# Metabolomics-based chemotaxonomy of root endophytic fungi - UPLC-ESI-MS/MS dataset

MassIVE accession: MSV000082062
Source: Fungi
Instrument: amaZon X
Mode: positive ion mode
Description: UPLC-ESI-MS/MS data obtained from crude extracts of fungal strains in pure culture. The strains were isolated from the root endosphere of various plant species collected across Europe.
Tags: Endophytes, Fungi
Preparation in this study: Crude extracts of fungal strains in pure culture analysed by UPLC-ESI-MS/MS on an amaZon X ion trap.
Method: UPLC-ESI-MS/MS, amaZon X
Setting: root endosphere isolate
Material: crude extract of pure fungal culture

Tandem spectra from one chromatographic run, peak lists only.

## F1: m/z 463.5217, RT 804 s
#1 447.235 <1538>
#2 446.247 <995>
#3 445.247 <1702>
#4 444.286 <714>
#5 443.841 <579>
#6 427.289 <964>
#7 419.097 <489>
#8 403.124 <641>
#9 394.959 <847>
#10 392.358 <516>
#11 377.081 <547>
#12 375.059 <619>
#13 356.187 <2510>
#14 355.206 <10000>
#15 335.212 <469>
#16 324.265 <778>
#17 305.018 <473>
#18 236.925 <454>

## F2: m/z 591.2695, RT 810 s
#1 589.337 <1288>
#2 573.211 <949>
#3 532.325 <1349>
#4 531.320 <4312>
#5 530.245 <1088>
#6 513.364 <1277>
#7 437.174 <3762>
#8 424.203 <2759>
#9 423.171 <10000>
#10 364.280 <1085>
#11 363.138 <3613>
#12 338.221 <931>
#13 337.228 <2810>
#14 311.111 <2126>
#15 295.099 <1831>
#16 294.044 <2622>
#17 293.063 <4910>
#18 179.928 <950>

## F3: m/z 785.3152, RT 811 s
#1 780.993 <4214>
#2 768.061 <4092>
#3 767.051 <3193>
#4 766.548 <4924>
#5 765.269 <10000>
#6 764.118 <3867>
#7 753.349 <5088>
#8 723.743 <3623>
#9 716.366 <2998>
#10 666.577 <3877>
#11 613.389 <6387>
#12 573.415 <5410>
#13 527.281 <3489>
#14 505.369 <5273>
#15 503.298 <6592>
#16 502.329 <3796>
#17 487.354 <4001>
#18 440.897 <4634>

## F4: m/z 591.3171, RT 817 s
#1 589.447 <7197>
#2 574.391 <4707>
#3 573.356 <7300>
#4 572.385 <5889>
#5 571.354 <9355>
#6 531.309 <5269>
#7 530.311 <4182>
#8 529.319 <5679>
#9 423.287 <5347>
#10 393.214 <3438>
#11 392.150 <4707>
#12 363.195 <3123>
#13 337.206 <6797>
#14 311.100 <10000>
#15 295.164 <3186>
#16 294.048 <3428>
#17 293.072 <7056>
#18 181.052 <3518>

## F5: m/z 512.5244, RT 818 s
#1 495.946 <339>
#2 495.305 <386>
#3 494.379 <303>
#4 494.180 <322>
#5 493.301 <412>
#6 490.898 <256>
#7 483.293 <268>
#8 464.772 <338>
#9 312.251 <551>
#10 311.256 <2612>
#11 285.277 <306>
#12 284.283 <1915>
#13 283.235 <10000>
#14 257.274 <1404>
#15 256.262 <8750>
#16 255.219 <710>
#17 229.152 <573>
#18 228.189 <1956>

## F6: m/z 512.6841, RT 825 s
#1 509.897 <1130>
#2 496.348 <1058>
#3 495.223 <2365>
#4 494.207 <1145>
#5 493.258 <2930>
#6 446.156 <1399>
#7 439.227 <1030>
#8 437.177 <2595>
#9 435.206 <2297>
#10 341.307 <4573>
#11 312.236 <1017>
#12 311.209 <1940>
#13 284.191 <1488>
#14 283.231 <6309>
#15 257.241 <1683>
#16 256.279 <10000>
#17 255.224 <983>
#18 228.204 <1396>

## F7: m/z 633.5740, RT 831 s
#1 617.296 <351>
#2 616.451 <492>
#3 615.386 <296>
#4 615.060 <544>
#5 614.347 <371>
#6 603.241 <1115>
#7 602.260 <3745>
#8 601.206 <10000>
#9 599.340 <487>
#10 597.359 <456>
#11 574.480 <328>
#12 573.335 <848>
#13 499.293 <497>
#14 465.089 <326>
#15 392.209 <375>
#16 391.152 <322>
#17 341.292 <315>
#18 263.144 <300>

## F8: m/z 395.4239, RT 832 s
#1 378.260 <2330>
#2 377.276 <7524>
#3 335.248 <632>
#4 325.216 <1305>
#5 312.185 <1824>
#6 311.224 <10000>
#7 307.209 <1987>
#8 297.175 <911>
#9 294.203 <768>
#10 293.214 <2920>
#11 283.206 <812>
#12 271.175 <1293>
#13 270.241 <629>
#14 269.198 <3176>
#15 253.160 <1108>
#16 251.164 <2578>
#17 241.148 <1091>
#18 237.173 <734>

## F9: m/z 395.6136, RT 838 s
#1 378.296 <2644>
#2 377.295 <10000>
#3 337.257 <731>
#4 325.241 <1736>
#5 312.217 <1635>
#6 311.176 <8804>
#7 307.215 <1774>
#8 297.176 <1135>
#9 294.185 <879>
#10 293.216 <3813>
#11 270.127 <1351>
#12 269.166 <4280>
#13 253.173 <1311>
#14 252.172 <704>
#15 251.163 <3708>
#16 241.118 <1663>
#17 227.185 <765>
#18 185.096 <849>

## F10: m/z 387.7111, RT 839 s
#1 384.304 <1584>
#2 372.116 <1455>
#3 370.110 <1147>
#4 369.195 <2644>
#5 368.209 <1401>
#6 366.773 <1220>
#7 344.191 <1544>
#8 342.341 <2180>
#9 342.059 <1554>
#10 341.268 <10000>
#11 317.155 <1156>
#12 267.963 <1643>
#13 266.716 <1126>
#14 256.116 <1261>
#15 236.741 <1381>
#16 235.991 <1241>
#17 218.085 <1335>
#18 142.131 <1919>

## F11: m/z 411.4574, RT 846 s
#1 395.239 <1390>
#2 394.320 <3159>
#3 393.269 <10000>
#4 375.273 <1812>
#5 354.300 <1666>
#6 353.205 <1288>
#7 341.255 <3083>
#8 313.199 <1046>
#9 309.174 <1139>
#10 287.138 <5942>
#11 285.184 <5112>
#12 283.125 <2053>
#13 271.122 <1335>
#14 270.142 <1364>
#15 269.147 <3132>
#16 251.179 <1157>
#17 241.143 <1375>
#18 231.108 <2471>

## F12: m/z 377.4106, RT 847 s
#1 336.148 <1714>
#2 307.176 <1316>
#3 293.198 <8477>
#4 283.271 <1646>
#5 279.133 <1595>
#6 269.201 <2186>
#7 253.185 <2441>
#8 251.144 <10000>
#9 250.095 <2045>
#10 211.034 <2344>
#11 199.004 <1152>
#12 197.092 <2629>
#13 183.129 <2280>
#14 171.072 <6675>
#15 159.120 <6304>
#16 157.088 <5864>
#17 155.062 <1937>
#18 128.035 <1323>

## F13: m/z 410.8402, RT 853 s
#1 393.262 <1879>
#2 392.287 <775>
#3 391.213 <1343>
#4 353.234 <1425>
#5 340.183 <729>
#6 339.154 <3313>
#7 321.193 <1162>
#8 311.137 <775>
#9 286.155 <2522>
#10 285.111 <10000>
#11 284.180 <718>
#12 283.113 <2949>
#13 269.087 <1142>
#14 265.142 <743>
#15 257.097 <636>
#16 255.112 <827>
#17 229.039 <768>
#18 189.047 <1570>

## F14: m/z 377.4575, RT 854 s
#1 307.180 <1833>
#2 297.195 <1263>
#3 294.176 <1377>
#4 293.166 <10000>
#5 283.186 <1254>
#6 279.153 <839>
#7 269.189 <788>
#8 253.169 <1763>
#9 252.167 <765>
#10 251.121 <3691>
#11 249.122 <696>
#12 227.146 <870>
#13 225.165 <745>
#14 223.125 <755>
#15 213.140 <714>
#16 209.143 <1105>
#17 197.090 <1064>
#18 183.115 <1049>

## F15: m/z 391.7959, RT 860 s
#1 375.244 <176>
#2 281.114 <281>
#3 280.039 <364>
#4 279.027 <4292>
#5 267.194 <254>
#6 260.935 <293>
#7 260.710 <406>
#8 259.880 <461>
#9 168.040 <196>
#10 166.998 <2236>
#11 149.992 <878>
#12 148.990 <10000>
#13 113.117 <1005>

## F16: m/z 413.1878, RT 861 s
#1 395.450 <184>
#2 394.255 <158>
#3 393.298 <315>
#4 384.148 <124>
#5 370.222 <119>
#6 366.241 <135>
#7 365.258 <174>
#8 302.050 <1099>
#9 301.070 <10000>
#10 269.204 <101>
#11 267.087 <144>
#12 189.960 <270>
#13 188.962 <1007>
#14 172.044 <283>
#15 170.968 <1097>

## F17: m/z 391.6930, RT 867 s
#1 375.246 <373>
#2 333.385 <191>
#3 321.193 <200>
#4 280.071 <593>
#5 279.053 <3899>
#6 268.128 <744>
#7 267.107 <347>
#8 265.051 <196>
#9 260.829 <320>
#10 260.121 <728>
#11 259.738 <205>
#12 185.175 <219>
#13 173.043 <179>
#14 167.025 <2688>
#15 150.031 <768>
#16 148.977 <10000>
#17 121.067 <191>
#18 113.037 <566>

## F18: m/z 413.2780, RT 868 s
#1 395.238 <721>
#2 394.237 <1813>
#3 393.281 <10000>
#4 383.207 <445>
#5 375.250 <683>
#6 335.255 <526>
#7 309.144 <497>
#8 302.111 <679>
#9 301.080 <3704>
#10 287.180 <972>
#11 285.135 <480>
#12 284.230 <428>
#13 269.138 <1793>
#14 268.141 <1047>
#15 267.132 <668>
#16 257.184 <384>
#17 189.057 <719>
#18 173.106 <611>

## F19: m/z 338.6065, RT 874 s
#1 322.302 <2563>
#2 321.268 <8823>
#3 304.299 <2642>
#4 303.279 <10000>
#5 282.244 <594>
#6 254.236 <648>
#7 240.176 <618>
#8 233.185 <615>
#9 191.135 <605>
#10 177.187 <583>
#11 163.125 <584>
#12 149.126 <1355>
#13 137.089 <632>
#14 135.122 <1000>
#15 125.078 <574>
#16 123.122 <626>
#17 121.130 <768>
#18 111.121 <839>

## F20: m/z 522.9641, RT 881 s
#1 506.347 <139>
#2 505.367 <134>
#3 503.408 <175>
#4 503.105 <117>
#5 481.026 <145>
#6 457.272 <152>
#7 413.210 <131>
#8 358.054 <114>
#9 351.309 <131>
#10 299.298 <2271>
#11 298.326 <10000>
#12 296.311 <331>
#13 272.292 <188>
#14 271.261 <1722>
#15 270.257 <9087>
#16 268.162 <314>
#17 266.228 <133>
#18 216.241 <135>

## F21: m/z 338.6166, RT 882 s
#1 322.291 <1837>
#2 321.274 <8799>
#3 304.313 <2568>
#4 303.265 <10000>
#5 282.188 <717>
#6 268.151 <734>
#7 254.219 <681>
#8 247.283 <591>
#9 240.215 <662>
#10 205.092 <574>
#11 198.107 <686>
#12 163.096 <1339>
#13 149.066 <2153>
#14 135.132 <1232>
#15 125.166 <799>
#16 123.088 <676>
#17 121.135 <729>
#18 108.970 <698>

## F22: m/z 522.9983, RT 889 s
#1 506.407 <486>
#2 504.484 <657>
#3 504.287 <552>
#4 503.538 <453>
#5 503.305 <450>
#6 488.400 <900>
#7 463.273 <631>
#8 460.503 <560>
#9 441.238 <452>
#10 433.408 <450>
#11 365.154 <441>
#12 311.168 <839>
#13 299.340 <2456>
#14 298.331 <10000>
#15 296.303 <628>
#16 283.191 <449>
#17 270.312 <7549>
#18 268.294 <594>

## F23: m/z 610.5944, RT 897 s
#1 593.365 <178>
#2 591.342 <152>
#3 414.851 <121>
#4 377.736 <119>
#5 374.219 <226>
#6 371.053 <404>
#7 356.981 <1295>
#8 356.002 <2537>
#9 355.014 <10000>
#10 354.294 <140>
#11 353.194 <199>
#12 286.878 <134>
#13 285.925 <150>
#14 284.926 <807>
#15 270.924 <284>
#16 269.913 <329>
#17 268.941 <1499>
#18 266.964 <167>

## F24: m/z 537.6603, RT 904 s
#1 525.209 <171>
#2 521.150 <273>
#3 511.460 <187>
#4 493.209 <300>
#5 491.251 <324>
#6 481.683 <174>
#7 470.866 <232>
#8 455.340 <210>
#9 453.073 <220>
#10 383.328 <276>
#11 375.085 <284>
#12 328.709 <250>
#13 260.148 <286>
#14 256.029 <1009>
#15 255.118 <10000>
#16 253.099 <196>
#17 213.127 <454>
#18 197.066 <1071>

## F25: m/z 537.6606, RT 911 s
#1 530.272 <260>
#2 520.425 <274>
#3 519.202 <302>
#4 505.302 <287>
#5 504.493 <493>
#6 497.269 <1056>
#7 495.222 <337>
#8 454.084 <284>
#9 440.680 <263>
#10 421.205 <517>
#11 369.105 <292>
#12 301.164 <589>
#13 261.001 <281>
#14 256.021 <1172>
#15 255.103 <10000>
#16 229.115 <296>
#17 213.049 <967>
#18 197.128 <1506>

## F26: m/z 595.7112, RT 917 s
#1 315.114 <191>
#2 314.154 <1595>
#3 313.142 <10000>
#4 273.139 <124>
#5 272.093 <169>
#6 271.116 <1736>
#7 256.140 <458>
#8 255.136 <2751>
#9 213.041 <254>

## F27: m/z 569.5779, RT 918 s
#1 554.179 <175>
#2 552.404 <242>
#3 551.504 <507>
#4 550.290 <391>
#5 541.470 <207>
#6 535.360 <166>
#7 371.085 <630>
#8 327.160 <199>
#9 314.141 <1918>
#10 313.149 <10000>
#11 312.353 <925>
#12 300.322 <184>
#13 284.315 <223>
#14 272.088 <225>
#15 271.093 <2213>
#16 256.136 <337>
#17 255.120 <3008>
#18 213.016 <412>

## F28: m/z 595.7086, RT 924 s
#1 577.548 <182>
#2 537.460 <138>
#3 535.615 <100>
#4 509.296 <124>
#5 479.272 <107>
#6 406.866 <127>
#7 343.367 <110>
#8 320.959 <119>
#9 314.183 <1886>
#10 313.177 <10000>
#11 312.195 <102>
#12 311.199 <133>
#13 272.025 <136>
#14 271.144 <1683>
#15 256.114 <234>
#16 255.103 <2693>
#17 213.075 <321>

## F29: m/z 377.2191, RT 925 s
#1 308.241 <1068>
#2 307.190 <2113>
#3 297.231 <1510>
#4 294.104 <1637>
#5 293.151 <10000>
#6 283.201 <1969>
#7 269.198 <1366>
#8 265.151 <1567>
#9 253.127 <3765>
#10 252.102 <1458>
#11 251.140 <8076>
#12 250.069 <1276>
#13 249.160 <3098>
#14 237.100 <1064>
#15 223.110 <1222>
#16 209.033 <1031>
#17 197.079 <1560>
#18 183.102 <1025>

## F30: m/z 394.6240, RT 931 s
#1 324.240 <743>
#2 323.216 <3315>
#3 322.217 <2502>
#4 308.173 <361>
#5 283.134 <101>
#6 282.189 <732>
#7 281.206 <109>
#8 252.106 <231>
#9 173.027 <167>
#10 135.085 <946>
#11 134.076 <10000>
#12 133.046 <195>
#13 117.032 <188>
#14 115.045 <182>

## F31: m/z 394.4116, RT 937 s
#1 375.240 <461>
#2 336.262 <334>
#3 335.218 <1427>
#4 323.230 <860>
#5 322.265 <419>
#6 309.158 <704>
#7 291.134 <346>
#8 283.271 <301>
#9 270.201 <927>
#10 269.110 <3621>
#11 268.129 <10000>
#12 267.177 <2144>
#13 265.212 <352>
#14 251.132 <856>
#15 225.109 <557>
#16 211.130 <546>
#17 199.088 <542>
#18 134.078 <1967>

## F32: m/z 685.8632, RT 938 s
#1 683.255 <7305>
#2 681.445 <8911>
#3 669.834 <7769>
#4 655.366 <4834>
#5 654.438 <1394>
#6 629.246 <1406>
#7 544.241 <8467>
#8 538.428 <1786>
#9 526.216 <8296>
#10 515.385 <10000>
#11 503.427 <1448>
#12 466.367 <3262>
#13 434.147 <1589>
#14 429.256 <4092>
#15 414.303 <1266>
#16 405.161 <7925>
#17 339.990 <1583>
#18 228.989 <1420>

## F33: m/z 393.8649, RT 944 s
#1 336.280 <1202>
#2 335.171 <1154>
#3 323.236 <2335>
#4 322.201 <2205>
#5 282.155 <447>
#6 281.167 <410>
#7 270.138 <585>
#8 269.151 <3164>
#9 268.121 <10000>
#10 267.148 <1987>
#11 251.145 <676>
#12 249.179 <470>
#13 225.105 <422>
#14 211.116 <1024>
#15 199.032 <957>
#16 171.077 <450>
#17 135.111 <693>
#18 134.070 <3853>

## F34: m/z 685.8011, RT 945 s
#1 675.897 <4236>
#2 665.428 <2366>
#3 641.380 <4851>
#4 639.365 <3440>
#5 631.364 <1251>
#6 629.272 <3655>
#7 561.586 <4688>
#8 558.084 <2325>
#9 535.553 <4329>
#10 515.396 <2278>
#11 513.303 <6299>
#12 475.400 <3872>
#13 467.398 <10000>
#14 445.333 <1179>
#15 429.311 <5811>
#16 411.491 <2389>
#17 358.864 <1260>
#18 236.054 <1182>

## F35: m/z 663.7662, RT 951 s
#1 609.260 <236>
#2 608.294 <2427>
#3 607.319 <10000>
#4 553.267 <920>
#5 552.287 <2964>
#6 551.882 <200>
#7 551.294 <7803>
#8 549.361 <244>
#9 497.269 <338>
#10 496.278 <1779>
#11 495.278 <2515>
#12 490.352 <118>
#13 477.248 <108>
#14 449.358 <131>
#15 336.127 <154>

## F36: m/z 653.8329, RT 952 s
#1 636.557 <197>
#2 634.322 <296>
#3 590.085 <231>
#4 578.522 <204>
#5 490.211 <207>
#6 424.084 <184>
#7 418.439 <232>
#8 373.234 <345>
#9 372.204 <1836>
#10 371.189 <10000>
#11 330.173 <480>
#12 329.150 <1805>
#13 317.165 <1202>
#14 315.184 <262>
#15 314.190 <606>
#16 313.168 <3730>
#17 272.100 <210>
#18 271.110 <804>

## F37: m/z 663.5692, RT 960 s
#1 608.278 <2817>
#2 607.871 <323>
#3 607.307 <10000>
#4 601.538 <292>
#5 553.293 <390>
#6 552.273 <3413>
#7 551.282 <7700>
#8 550.218 <392>
#9 549.285 <1732>
#10 543.375 <241>
#11 496.211 <1610>
#12 495.240 <2686>
#13 490.304 <260>
#14 489.307 <561>
#15 450.207 <217>
#16 449.249 <325>
#17 336.124 <1156>
#18 297.283 <293>

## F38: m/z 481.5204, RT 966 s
#1 465.133 <126>
#2 454.167 <205>
#3 453.292 <362>
#4 435.256 <105>
#5 423.163 <116>
#6 409.271 <111>
#7 357.176 <233>
#8 356.210 <2296>
#9 355.182 <10000>
#10 352.928 <112>
#11 342.147 <102>
#12 326.162 <339>
#13 325.154 <1519>
#14 283.109 <197>
#15 277.301 <165>

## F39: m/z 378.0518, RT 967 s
#1 309.175 <6328>
#2 307.167 <2021>
#3 295.210 <5010>
#4 294.151 <1884>
#5 293.163 <6421>
#6 283.227 <2317>
#7 253.182 <10000>
#8 251.102 <2788>
#9 213.046 <1913>
#10 211.153 <2407>
#11 201.147 <1901>
#12 199.078 <1835>
#13 197.089 <2390>
#14 185.100 <2235>
#15 183.068 <3113>
#16 171.043 <9526>
#17 159.110 <5327>
#18 157.055 <4163>

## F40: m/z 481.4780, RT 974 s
#1 465.310 <1735>
#2 465.028 <579>
#3 463.401 <876>
#4 463.115 <453>
#5 453.179 <1021>
#6 437.394 <466>
#7 435.213 <577>
#8 429.418 <477>
#9 371.160 <607>
#10 356.214 <2275>
#11 355.164 <10000>
#12 326.157 <568>
#13 325.176 <2235>
#14 283.111 <2837>
#15 270.243 <887>
#16 239.088 <1407>
#17 213.110 <772>
#18 177.026 <537>

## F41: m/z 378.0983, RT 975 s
#1 309.270 <2620>
#2 306.100 <3123>
#3 295.201 <2179>
#4 294.201 <2756>
#5 293.174 <9478>
#6 292.178 <5254>
#7 283.173 <2190>
#8 253.171 <5610>
#9 252.152 <4573>
#10 251.121 <6904>
#11 250.118 <10000>
#12 249.126 <4731>
#13 199.123 <2017>
#14 197.058 <3000>
#15 183.056 <4355>
#16 171.096 <4019>
#17 159.084 <3132>
#18 157.076 <3682>

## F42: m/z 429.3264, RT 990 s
#1 427.342 <3677>
#2 411.296 <9004>
#3 410.358 <4573>
#4 409.296 <10000>
#5 392.269 <4778>
#6 388.281 <4397>
#7 383.223 <3496>
#8 315.032 <4055>
#9 311.318 <2488>
#10 301.129 <9321>
#11 283.098 <2861>
#12 271.265 <2737>
#13 263.192 <2539>
#14 261.071 <7866>
#15 257.264 <2979>
#16 245.123 <6152>
#17 241.241 <3010>
#18 216.943 <2578>

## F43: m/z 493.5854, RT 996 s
#1 477.182 <127>
#2 474.404 <126>
#3 465.210 <112>
#4 421.248 <113>
#5 383.281 <518>
#6 382.232 <2240>
#7 381.230 <10000>
#8 362.742 <102>
#9 287.006 <103>
#10 270.030 <226>
#11 269.089 <1842>
#12 183.053 <110>

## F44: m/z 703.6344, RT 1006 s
#1 685.247 <4685>
#2 684.275 <3315>
#3 683.523 <1902>
#4 671.803 <1675>
#5 644.264 <1897>
#6 638.335 <2355>
#7 629.482 <1663>
#8 575.209 <2065>
#9 574.276 <1917>
#10 570.301 <2769>
#11 569.285 <10000>
#12 559.303 <2251>
#13 503.222 <2471>
#14 473.335 <2263>
#15 420.158 <3147>
#16 419.117 <5464>
#17 408.209 <1698>
#18 340.116 <1919>

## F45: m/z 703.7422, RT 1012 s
#1 686.411 <3472>
#2 684.309 <4443>
#3 648.351 <3345>
#4 642.006 <3389>
#5 630.341 <3037>
#6 630.185 <4111>
#7 622.975 <3926>
#8 583.335 <3577>
#9 580.539 <3611>
#10 579.533 <10000>
#11 570.430 <3389>
#12 569.292 <4341>
#13 531.293 <6777>
#14 529.332 <3044>
#15 468.172 <3748>
#16 353.112 <3018>
#17 339.295 <5825>
#18 313.192 <9673>

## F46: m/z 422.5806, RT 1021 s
#1 378.338 <258>
#2 377.192 <395>
#3 375.096 <260>
#4 364.310 <288>
#5 359.110 <242>
#6 351.202 <673>
#7 350.216 <814>
#8 338.300 <325>
#9 337.223 <3574>
#10 336.258 <10000>
#11 323.195 <525>
#12 322.243 <768>
#13 296.163 <590>
#14 239.123 <278>
#15 195.092 <718>
#16 148.084 <1123>
#17 135.042 <311>
#18 134.066 <1168>

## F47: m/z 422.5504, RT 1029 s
#1 403.347 <238>
#2 377.162 <1238>
#3 364.326 <249>
#4 359.177 <224>
#5 351.250 <905>
#6 350.224 <1177>
#7 337.271 <2700>
#8 336.244 <10000>
#9 335.112 <233>
#10 323.183 <294>
#11 322.257 <1038>
#12 296.139 <364>
#13 239.095 <385>
#14 195.083 <1410>
#15 162.153 <230>
#16 148.074 <926>
#17 134.080 <539>
#18 133.055 <221>

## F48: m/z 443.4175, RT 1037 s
#1 427.251 <3137>
#2 426.330 <2252>
#3 426.081 <4238>
#4 425.265 <3015>
#5 408.354 <2559>
#6 400.207 <5259>
#7 399.265 <5044>
#8 395.183 <3286>
#9 394.255 <3879>
#10 382.245 <2358>
#11 329.131 <2389>
#12 317.169 <3970>
#13 316.161 <4600>
#14 315.699 <5308>
#15 315.157 <10000>
#16 288.075 <2461>
#17 263.036 <2362>
#18 261.104 <7378>

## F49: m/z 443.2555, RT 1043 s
#1 427.179 <2407>
#2 425.333 <1631>
#3 424.172 <2073>
#4 407.286 <1938>
#5 401.315 <1505>
#6 400.146 <3376>
#7 398.154 <2086>
#8 394.242 <1855>
#9 387.116 <1639>
#10 385.156 <1642>
#11 377.227 <1807>
#12 373.220 <2627>
#13 317.183 <1732>
#14 316.261 <1801>
#15 315.148 <4011>
#16 313.124 <1552>
#17 311.121 <2463>
#18 261.053 <10000>

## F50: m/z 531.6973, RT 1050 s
#1 515.313 <5537>
#2 514.959 <2324>
#3 513.404 <6968>
#4 512.356 <6182>
#5 500.348 <3059>
#6 489.334 <2474>
#7 487.404 <2927>
#8 485.364 <2549>
#9 469.160 <1943>
#10 418.229 <2939>
#11 411.391 <1991>
#12 402.151 <2345>
#13 363.253 <2281>
#14 350.155 <3350>
#15 349.141 <10000>
#16 341.346 <2515>
#17 179.155 <2205>
#18 162.996 <2096>

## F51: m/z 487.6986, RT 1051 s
#1 486.193 <1288>
#2 471.309 <4326>
#3 470.147 <1208>
#4 469.371 <2747>
#5 468.903 <1159>
#6 443.246 <1819>
#7 441.146 <1547>
#8 429.281 <1560>
#9 362.349 <1567>
#10 358.122 <1576>
#11 346.162 <2008>
#12 345.147 <2598>
#13 339.101 <2274>
#14 315.050 <2881>
#15 306.178 <1998>
#16 305.072 <10000>
#17 197.069 <2363>
#18 175.097 <1203>

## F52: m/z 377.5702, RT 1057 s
#1 335.203 <778>
#2 307.228 <1982>
#3 297.148 <1566>
#4 294.183 <2405>
#5 293.188 <10000>
#6 283.253 <2067>
#7 279.170 <795>
#8 269.216 <1211>
#9 265.146 <939>
#10 253.143 <3389>
#11 252.138 <1069>
#12 251.133 <4702>
#13 227.171 <908>
#14 213.123 <968>
#15 209.162 <768>
#16 199.070 <837>
#17 185.147 <861>
#18 183.132 <1252>

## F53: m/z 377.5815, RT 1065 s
#1 335.204 <765>
#2 307.208 <1865>
#3 297.220 <1539>
#4 294.173 <1967>
#5 293.157 <10000>
#6 283.205 <1882>
#7 279.259 <910>
#8 269.128 <735>
#9 253.162 <1248>
#10 252.182 <1025>
#11 251.117 <2861>
#12 237.137 <1063>
#13 227.141 <638>
#14 213.150 <847>
#15 197.145 <615>
#16 194.993 <907>
#17 185.141 <807>
#18 183.094 <922>

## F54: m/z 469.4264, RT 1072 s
#1 435.341 <1610>
#2 434.217 <3479>
#3 427.182 <1985>
#4 419.210 <1633>
#5 413.244 <1520>
#6 412.264 <1530>
#7 392.243 <2275>
#8 386.274 <1780>
#9 385.175 <1665>
#10 341.210 <4756>
#11 339.100 <10000>
#12 337.112 <5312>
#13 335.129 <1659>
#14 329.142 <1592>
#15 328.183 <3137>
#16 327.136 <2756>
#17 300.719 <3140>
#18 300.180 <3445>

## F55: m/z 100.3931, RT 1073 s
#1 100.646 <10000>
#2 100.050 <6411>

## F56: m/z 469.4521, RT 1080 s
#1 448.272 <2301>
#2 434.295 <2340>
#3 427.208 <2578>
#4 426.265 <2183>
#5 419.745 <2395>
#6 413.242 <2681>
#7 406.226 <3130>
#8 404.661 <2043>
#9 399.298 <2000>
#10 392.211 <2496>
#11 341.143 <2898>
#12 339.145 <10000>
#13 338.070 <2423>
#14 337.050 <3284>
#15 335.132 <2820>
#16 328.177 <3320>
#17 300.767 <2593>
#18 299.214 <2600>

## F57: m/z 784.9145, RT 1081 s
#1 777.022 <3738>
#2 767.336 <3623>
#3 766.377 <4976>
#4 765.309 <4990>
#5 763.750 <5464>
#6 761.488 <4783>
#7 754.960 <3850>
#8 749.036 <3591>
#9 732.932 <4521>
#10 684.311 <5156>
#11 681.460 <3582>
#12 677.553 <4355>
#13 671.491 <10000>
#14 645.680 <3708>
#15 615.547 <4595>
#16 613.395 <6230>
#17 599.227 <3459>
#18 339.002 <3533>

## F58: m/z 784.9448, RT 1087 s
#1 767.525 <5894>
#2 765.655 <9062>
#3 762.312 <6792>
#4 759.107 <6743>
#5 753.565 <5913>
#6 742.717 <5391>
#7 742.154 <4780>
#8 741.584 <7109>
#9 739.622 <6055>
#10 738.896 <7104>
#11 736.507 <6562>
#12 733.570 <5547>
#13 722.370 <7358>
#14 653.361 <5918>
#15 642.429 <5132>
#16 618.678 <6069>
#17 599.428 <10000>
#18 504.275 <6245>

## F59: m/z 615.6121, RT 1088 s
#1 598.451 <2405>
#2 597.421 <10000>
#3 596.711 <743>
#4 595.898 <846>
#5 592.695 <1021>
#6 580.416 <1121>
#7 542.423 <726>
#8 541.485 <1431>
#9 531.364 <842>
#10 524.415 <1021>
#11 523.454 <3142>
#12 507.369 <779>
#13 505.434 <1901>
#14 339.354 <912>
#15 335.213 <1011>
#16 299.228 <695>
#17 262.202 <790>
#18 261.232 <1116>

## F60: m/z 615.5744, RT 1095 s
#1 598.399 <3872>
#2 597.429 <10000>
#3 593.626 <877>
#4 580.424 <823>
#5 579.359 <720>
#6 541.324 <795>
#7 524.400 <1312>
#8 523.446 <3298>
#9 505.358 <1151>
#10 503.280 <881>
#11 499.253 <997>
#12 489.283 <759>
#13 421.385 <912>
#14 357.181 <757>
#15 337.263 <948>
#16 263.178 <733>
#17 261.222 <712>
#18 241.175 <699>

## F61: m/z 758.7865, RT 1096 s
#1 750.505 <2588>
#2 741.401 <2959>
#3 739.366 <2273>
#4 738.767 <2098>
#5 738.445 <2874>
#6 737.632 <2103>
#7 736.923 <1849>
#8 725.918 <1744>
#9 721.273 <1716>
#10 720.486 <2048>
#11 716.625 <1797>
#12 711.255 <2213>
#13 710.332 <3481>
#14 695.326 <1907>
#15 665.305 <5503>
#16 664.391 <10000>
#17 502.235 <2025>
#18 429.165 <2275>

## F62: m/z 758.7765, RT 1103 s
#1 740.396 <10000>
#2 738.915 <4961>
#3 738.602 <3901>
#4 738.423 <3406>
#5 737.938 <3335>
#6 723.144 <3296>
#7 712.940 <3706>
#8 712.427 <5796>
#9 710.486 <6450>
#10 700.615 <4900>
#11 665.136 <4446>
#12 664.345 <4536>
#13 633.076 <4495>
#14 617.635 <5518>
#15 608.929 <4231>
#16 574.535 <3889>
#17 525.616 <4238>
#18 496.150 <3684>

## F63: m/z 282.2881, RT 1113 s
#1 266.259 <1528>
#2 265.277 <10000>
#3 263.249 <3979>
#4 260.872 <1417>
#5 259.762 <1963>
#6 248.267 <1671>
#7 247.207 <9937>
#8 241.826 <1276>
#9 205.030 <1709>
#10 201.994 <1697>
#11 191.080 <1393>
#12 184.132 <2871>
#13 177.085 <2112>
#14 163.058 <1388>
#15 149.075 <1689>
#16 135.125 <1409>
#17 134.045 <1251>
#18 121.076 <2301>

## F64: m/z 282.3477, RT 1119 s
#1 265.273 <6831>
#2 263.171 <3010>
#3 261.022 <1893>
#4 259.786 <2554>
#5 257.781 <1125>
#6 255.075 <1220>
#7 248.177 <2185>
#8 247.239 <10000>
#9 245.187 <1863>
#10 240.954 <1231>
#11 221.954 <2189>
#12 220.117 <1416>
#13 218.021 <1329>
#14 191.217 <1549>
#15 163.138 <2419>
#16 149.098 <2021>
#17 135.118 <2939>
#18 125.157 <1209>

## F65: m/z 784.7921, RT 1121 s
#1 767.220 <5493>
#2 765.844 <5747>
#3 761.499 <4971>
#4 759.844 <5220>
#5 754.453 <7178>
#6 746.890 <4561>
#7 744.198 <6333>
#8 738.603 <7300>
#9 738.326 <9580>
#10 737.825 <9521>
#11 737.475 <7700>
#12 736.533 <10000>
#13 724.899 <5098>
#14 724.387 <8306>
#15 723.931 <9297>
#16 722.475 <8145>
#17 706.795 <5229>
#18 611.464 <4314>

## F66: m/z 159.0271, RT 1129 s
#1 149.827 <6890>
#2 149.150 <6045>
#3 147.928 <3237>
#4 141.984 <3799>
#5 115.039 <10000>

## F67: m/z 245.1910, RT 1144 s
#1 229.088 <769>
#2 228.932 <672>
#3 227.020 <1105>
#4 217.776 <2615>
#5 217.084 <6934>
#6 216.778 <740>
#7 215.070 <2062>
#8 213.897 <1022>
#9 200.048 <2380>
#10 197.865 <569>
#11 188.928 <621>
#12 172.907 <3733>
#13 166.834 <1086>
#14 147.085 <789>
#15 135.084 <742>
#16 121.052 <767>
#17 120.101 <10000>
#18 105.022 <1226>

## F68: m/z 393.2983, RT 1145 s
#1 388.188 <1973>
#2 385.184 <1503>
#3 376.379 <1320>
#4 376.135 <2522>
#5 361.118 <1726>
#6 349.952 <1278>
#7 347.891 <1240>
#8 335.192 <1471>
#9 321.147 <1349>
#10 283.121 <1118>
#11 269.101 <4470>
#12 268.114 <10000>
#13 267.042 <2039>
#14 255.053 <1315>
#15 251.054 <1504>
#16 183.209 <1250>
#17 175.158 <1035>
#18 148.934 <1033>

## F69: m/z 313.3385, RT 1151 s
#1 305.366 <1442>
#2 296.899 <2744>
#3 294.026 <1063>
#4 283.733 <1600>
#5 281.221 <995>
#6 266.823 <2155>
#7 257.224 <10000>
#8 250.899 <1077>
#9 248.991 <2146>
#10 239.144 <2991>
#11 238.852 <1566>
#12 237.221 <3276>
#13 222.053 <1459>
#14 165.116 <1383>
#15 135.036 <1219>
#16 123.089 <2313>
#17 111.095 <1744>
#18 109.132 <5166>

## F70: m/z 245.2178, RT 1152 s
#1 242.022 <1667>
#2 228.931 <3008>
#3 226.086 <2930>
#4 222.899 <4426>
#5 221.928 <3608>
#6 217.138 <6064>
#7 215.003 <1103>
#8 201.838 <1281>
#9 182.959 <1096>
#10 172.995 <9028>
#11 172.022 <2406>
#12 170.928 <1509>
#13 147.072 <1487>
#14 135.115 <2310>
#15 122.851 <1649>
#16 121.096 <1449>
#17 120.091 <10000>
#18 111.096 <1450>

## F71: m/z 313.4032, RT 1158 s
#1 311.309 <3306>
#2 297.303 <3555>
#3 295.075 <3330>
#4 293.993 <6655>
#5 292.023 <4495>
#6 290.825 <10000>
#7 289.713 <6484>
#8 257.193 <8667>
#9 254.242 <2664>
#10 249.022 <3086>
#11 239.120 <6221>
#12 237.240 <3359>
#13 224.897 <3784>
#14 177.138 <3032>
#15 149.114 <3928>
#16 135.088 <3157>
#17 109.135 <4304>
#18 103.039 <3213>

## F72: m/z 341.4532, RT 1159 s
#1 325.991 <3503>
#2 318.773 <2334>
#3 317.688 <3018>
#4 312.997 <1951>
#5 311.767 <1787>
#6 294.791 <3645>
#7 285.256 <10000>
#8 267.240 <1799>
#9 265.147 <1962>
#10 248.991 <1959>
#11 241.303 <1665>
#12 213.058 <2100>
#13 187.157 <2209>
#14 173.022 <2255>
#15 123.939 <2059>
#16 123.070 <3962>
#17 113.147 <1787>
#18 111.132 <2051>
